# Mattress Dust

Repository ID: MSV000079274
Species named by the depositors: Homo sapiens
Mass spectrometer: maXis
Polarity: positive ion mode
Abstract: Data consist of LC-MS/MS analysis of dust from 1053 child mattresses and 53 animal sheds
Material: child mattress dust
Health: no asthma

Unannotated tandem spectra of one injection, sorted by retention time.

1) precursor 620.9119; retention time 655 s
<pre>
[144.0766,10],
[166.0901,9],
[177.1133,6],
[210.1182,10],
[377.2150,6],
[513.3802,6],
[620.9128,100]
</pre>

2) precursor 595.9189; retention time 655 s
<pre>
[133.0842,100],
[144.0790,59],
[166.0904,32],
[177.1113,55],
[188.0996,27],
[215.1282,19],
[421.2388,36],
[422.2402,17],
[463.2502,25],
[569.3180,32]
</pre>

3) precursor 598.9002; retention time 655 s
<pre>
[133.0867,7],
[144.0717,3],
[166.0886,3],
[177.1111,4],
[210.1089,3],
[333.1941,7],
[375.2061,3],
[377.2198,4],
[421.2387,4],
[569.3094,5],
[598.8986,100]
</pre>

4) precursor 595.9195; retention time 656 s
<pre>
[133.0851,100],
[144.0765,91],
[146.0923,22],
[155.1001,20],
[166.0930,52],
[177.1127,49],
[178.1181,19],
[188.1004,24],
[221.1358,21],
[333.1912,25],
[375.1971,21],
[377.2160,48],
[385.2504,27],
[419.2301,23],
[421.2410,41],
[513.3752,22],
[569.3068,28]
</pre>

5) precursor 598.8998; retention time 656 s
<pre>
[133.0859,5],
[144.0762,8],
[166.0911,7],
[232.1288,5],
[598.8972,100]
</pre>

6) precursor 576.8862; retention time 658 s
<pre>
[133.0853,6],
[144.0764,14],
[215.1290,7],
[377.2126,7],
[576.8868,100]
</pre>

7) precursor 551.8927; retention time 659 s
<pre>
[133.0857,100],
[144.0761,51],
[166.0863,48],
[177.1131,81],
[178.1130,32],
[188.1060,37],
[333.1910,40],
[421.2472,80]
</pre>

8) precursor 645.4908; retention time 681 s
<pre>
[645.4904,100]
</pre>

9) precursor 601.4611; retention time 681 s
<pre>
[601.4651,100]
</pre>

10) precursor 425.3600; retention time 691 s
<pre>
[424.4837,18],
[425.3606,100],
[425.4789,9]
</pre>
